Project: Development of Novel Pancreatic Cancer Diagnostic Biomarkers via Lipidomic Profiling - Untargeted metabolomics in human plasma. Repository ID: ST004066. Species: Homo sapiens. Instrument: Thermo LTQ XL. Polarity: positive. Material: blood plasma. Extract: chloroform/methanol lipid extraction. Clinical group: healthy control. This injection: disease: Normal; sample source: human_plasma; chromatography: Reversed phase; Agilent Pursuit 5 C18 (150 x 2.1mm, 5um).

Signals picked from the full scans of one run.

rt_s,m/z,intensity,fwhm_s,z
227,520.338,1.0e7,5,1
228,542.319,9.3e5,4,-
229,303.231,1.3e6,3,-
232,214.252,1.2e6,8,-
233,288.267,1.4e6,5,-
233,344.257,1.4e6,3,-
233,327.231,1.4e6,3,-
236,522.354,6.7e5,2,-
238,135.101,4.1e5,3,-
239,496.337,2.3e7,7,1
241,518.319,1.3e6,7,-
243,230.247,4.9e6,17,1
243,522.353,9.7e6,5,1
249,279.158,1.1e7,23,1
249,325.309,5.4e6,13,-
249,301.140,4.1e6,20,-
249,205.085,2.1e6,23,-
249,480.343,1.9e6,3,-
249,316.320,1.7e6,7,-
249,318.314,1.7e6,9,-
251,256.262,6.2e6,4,-
253,343.319,3.4e6,13,-
253,510.354,1.9e6,3,-
253,365.301,1.6e6,12,-
253,326.312,1.3e6,7,-
256,282.278,4.4e6,4,-
256,269.225,1.7e6,4,-
256,270.278,1.5e6,3,-
257,228.231,6.5e6,4,-
258,303.288,1.3e6,3,-
258,524.369,1.9e6,4,-
260,104.114,6.6e5,11,-
260,281.171,5.9e5,5,-
262,283.273,1.6e6,4,-
262,284.293,7.2e5,2,-
263,379.280,8.4e5,2,-
263,374.325,7.2e5,2,-
264,546.351,2.2e6,5,1
266,524.368,1.2e7,5,1
269,298.309,5.3e6,4,1
270,281.171,7.0e5,8,-
270,325.309,6.6e5,4,-
271,242.247,1.3e6,3,-
272,270.278,5.9e6,4,1
272,292.260,7.8e5,2,-
274,324.324,7.7e5,2,-
278,413.265,7.3e6,7,1
278,284.294,3.2e6,3,-
279,391.283,2.1e7,6,1
279,424.340,1.2e6,11,-
280,149.023,1.6e6,18,-
282,473.316,1.6e6,3,-
282,310.309,3.8e6,3,-
282,371.314,3.4e6,5,-
283,393.296,1.4e6,4,-
284,312.325,3.2e6,3,-
285,298.309,1.5e6,4,-
286,256.262,2.2e7,5,1
287,244.262,8.0e5,9,-
288,281.171,6.1e5,7,-
290,336.325,3.0e6,4,1
291,311.304,2.9e6,4,1
291,312.324,1.1e6,4,-
293,135.101,3.9e5,3,-
293,199.168,5.5e5,15,-
294,325.309,4.1e5,3,-
294,104.114,4.8e5,15,-
297,326.340,1.1e7,4,1
299,280.262,7.5e5,2,-
300,281.171,5.4e5,10,-
300,280.161,8.9e5,8,-
300,195.035,5.1e5,16,-
301,298.309,7.5e6,4,1
301,270.278,1.8e6,4,-
301,83.046,4.8e5,6,-
301,320.291,1.3e6,4,-
301,302.143,4.3e5,6,-
303,352.356,1.0e6,4,-
304,312.325,6.1e5,4,-
309,360.322,9.4e6,5,1
309,457.340,3.0e6,5,-
309,338.340,3.1e7,5,1
309,435.358,9.3e6,5,1
309,675.674,1.5e6,5,-
309,323.233,8.0e5,3,-
314,340.356,4.1e6,4,1
316,407.384,2.2e6,11,-
316,366.321,1.3e6,4,-
316,284.293,3.4e7,3,1
316,279.158,7.8e6,31,1
316,205.085,1.4e6,32,-
316,391.283,9.2e5,8,-
316,149.023,8.9e5,29,-
320,298.309,8.1e5,5,-
321,340.319,5.6e5,6,-
321,199.168,4.1e5,13,-
323,104.114,3.9e5,3,-
323,302.143,6.7e5,28,-
331,308.293,9.4e5,4,-
333,301.140,4.0e6,36,-
333,400.341,1.0e6,17,-
333,281.171,8.5e5,36,-
335,429.371,2.0e6,5,1
335,83.046,6.4e5,60,-
335,209.051,4.4e5,16,-
336,469.363,4.9e5,2,-
338,340.356,1.4e6,5,-
340,242.283,6.1e6,14,1
340,366.371,1.4e6,4,-
343,675.541,1.7e6,5,1
350,442.352,2.2e6,5,1
350,701.556,1.6e6,6,1
354,258.278,2.7e7,28,1
354,209.051,4.7e5,36,-
355,302.143,5.3e5,13,-
355,536.429,4.8e5,6,-
356,426.356,6.5e5,18,-
360,689.557,6.5e5,4,-
367,780.551,8.4e5,7,1
370,185.092,4.2e5,22,-
370,135.101,2.0e5,3,-
371,149.022,2.2e5,2,-
373,782.567,3.4e5,4,-
375,663.451,5.3e5,6,1
377,703.572,2.4e6,5,1
382,806.566,5.3e5,7,1
386,729.589,1.8e5,3,-
387,379.352,2.9e6,7,1
389,782.567,7.3e5,6,1
395,758.566,9.6e5,10,1
403,209.051,3.4e5,17,-
403,195.035,3.2e5,12,-
403,272.293,3.2e5,12,-
403,143.045,2.7e5,12,-
404,259.281,6.1e5,8,-
404,259.204,4.4e5,5,-
404,494.564,3.1e5,12,-
405,429.371,5.6e5,6,-
412,784.582,1.3e6,5,1
412,259.189,7.5e5,5,-
414,369.350,5.6e5,3,-
414,810.598,3.9e5,4,-
414,742.571,8.6e5,5,1
415,259.199,6.7e5,2,-
416,61.064,2.9e6,11,-
417,301.140,3.4e6,10,1
417,768.587,1.2e6,4,1
417,772.581,7.1e5,5,-
417,205.085,6.0e5,10,-
418,279.158,3.4e6,10,1
418,281.171,6.1e5,10,-
418,149.022,3.6e5,2,-
419,259.281,4.5e5,14,-
419,83.046,6.4e5,33,-
420,185.092,4.2e5,8,-
420,731.603,5.0e5,6,-
420,143.045,2.7e5,7,-
422,834.597,2.0e5,5,-
428,760.583,7.6e5,8,1
431,259.199,3.1e5,4,-
434,810.597,4.8e5,7,1
436,104.114,1.7e5,23,-
437,280.161,1.6e5,9,-
437,135.101,1.3e5,8,-
437,259.189,4.3e5,9,-
440,786.598,8.3e5,12,1
446,143.045,4.1e5,11,-
449,83.046,7.5e5,32,-
451,272.294,6.9e5,45,-
451,157.083,3.7e5,12,-
452,309.202,3.8e5,8,-
459,812.614,3.8e5,7,-
461,480.512,1.7e6,10,1
464,143.045,3.9e5,3,-
466,391.283,3.8e5,8,-
466,301.140,4.7e6,12,1
466,281.171,9.5e5,13,-
466,309.202,4.4e5,10,-
466,157.083,4.2e5,13,-
467,279.158,5.2e6,15,1
467,259.189,1.4e6,21,-
467,205.085,1.0e6,16,-
468,149.023,5.7e5,16,-
472,195.035,3.8e5,44,-
474,759.634,7.6e5,7,1
476,785.650,3.0e5,5,-
480,788.615,4.6e5,9,1
481,143.045,5.9e5,17,-
488,811.665,4.1e5,7,-
498,270.315,5.6e6,14,1
499,309.202,4.5e5,17,-
501,205.085,8.6e5,46,-
501,280.161,7.2e5,47,-
504,279.158,4.6e6,47,-
504,287.312,3.8e6,38,-
505,149.023,4.9e5,41,-
511,286.309,1.9e7,39,-
511,122.125,4.3e5,10,-
521,509.547,5.3e5,7,-
522,508.543,1.5e6,9,-
528,209.051,7.0e5,594,-
528,122.125,4.6e5,3,-
533,302.143,1.1e6,49,-
534,83.046,1.2e6,35,-
534,157.083,6.4e5,55,-
535,309.202,5.7e5,31,-
536,301.140,6.4e6,49,-
536,281.171,1.4e6,50,-
536,185.092,1.1e6,34,-
536,143.045,6.6e5,32,-
542,463.446,6.0e6,9,1
543,787.667,4.0e5,8,-
545,813.682,7.1e5,14,1
549,122.125,4.4e5,16,-
602,536.575,5.3e5,6,-
611,205.085,8.9e5,489,-
613,279.158,4.5e6,488,1
613,259.200,1.1e6,3,-
630,122.125,3.8e5,6,-
644,259.281,4.8e5,6,-
645,259.200,9.2e5,6,-
658,259.189,1.2e6,412,-
659,413.265,4.1e5,34,-
685,122.125,3.3e5,6,-
693,115.014,3.4e5,4,-
704,157.083,7.3e5,201,-
704,413.265,4.3e5,55,-
711,115.014,3.5e5,11,-
749,122.125,3.1e5,7,-
754,157.079,6.7e5,12,-
757,122.125,3.6e5,10,-
759,367.335,5.7e5,15,-
774,157.083,6.8e5,14,-
777,122.125,3.5e5,17,-
798,157.079,7.1e5,10,-
802,157.082,7.9e5,41,-
808,533.524,1.2e6,14,1
817,122.125,3.5e5,7,-
818,413.265,5.0e5,144,-
836,157.078,6.7e5,5,-
859,122.125,3.3e5,7,-
870,301.140,1.1e7,357,1
870,309.202,9.1e5,363,-
870,157.079,7.8e5,16,-
870,90.976,3.9e5,84,-
873,122.125,3.4e5,9,-
877,157.082,7.7e5,16,-
889,157.078,7.6e5,3,-
892,157.082,7.5e5,7,-
911,157.067,3.2e5,10,-
914,157.083,6.0e5,10,-
933,369.350,4.0e5,33,-
946,157.078,6.3e5,30,-
956,157.079,6.8e5,13,-
956,100.998,3.0e5,6,-
962,122.125,3.2e5,5,-
963,157.083,6.9e5,4,-
976,149.023,5.1e5,476,-
979,413.265,4.9e5,91,-
982,157.079,7.4e5,21,-
982,122.125,3.1e5,4,-
987,157.078,7.0e5,5,-
988,90.976,3.5e5,51,-
998,281.171,2.1e6,122,-
998,157.082,7.6e5,8,-
1003,157.078,7.2e5,8,-
1034,185.092,1.6e6,468,-
1034,157.077,7.7e5,28,-
1035,143.045,1.1e6,436,-
1035,115.014,5.4e5,315,-
1037,195.035,6.5e5,17,-
1045,466.532,1.7e6,11,1
1052,83.046,5.1e6,12,-
1052,226.950,3.0e6,8,-
1052,158.963,2.8e6,8,-
1052,90.976,2.7e6,9,-
1052,118.122,5.7e5,3,-
1061,161.065,6.9e6,8,-
1061,274.974,1.6e6,7,-
1061,189.096,3.6e7,8,1
1061,205.074,3.0e7,10,1
1061,145.017,2.4e7,10,-
1061,129.039,7.7e6,8,-
1061,191.022,4.5e6,8,-
1061,177.043,2.9e6,9,-
1061,258.997,2.6e6,7,-
1061,147.050,1.7e6,5,-
1061,303.077,1.5e6,2,-
1074,121.122,4.3e7,25,-
1082,149.023,4.3e5,11,-
1083,121.122,4.9e7,12,-
1089,121.122,4.7e7,3,-
1115,316.308,7.0e5,21,-
1122,191.022,5.2e5,6,-
1123,149.023,5.1e5,11,-
1128,191.022,5.2e5,4,-
1130,121.122,5.0e7,20,-
1131,62.068,6.3e5,80,-
1162,62.068,6.0e5,15,-
1163,121.122,4.9e7,15,-
1177,121.122,5.3e7,15,-
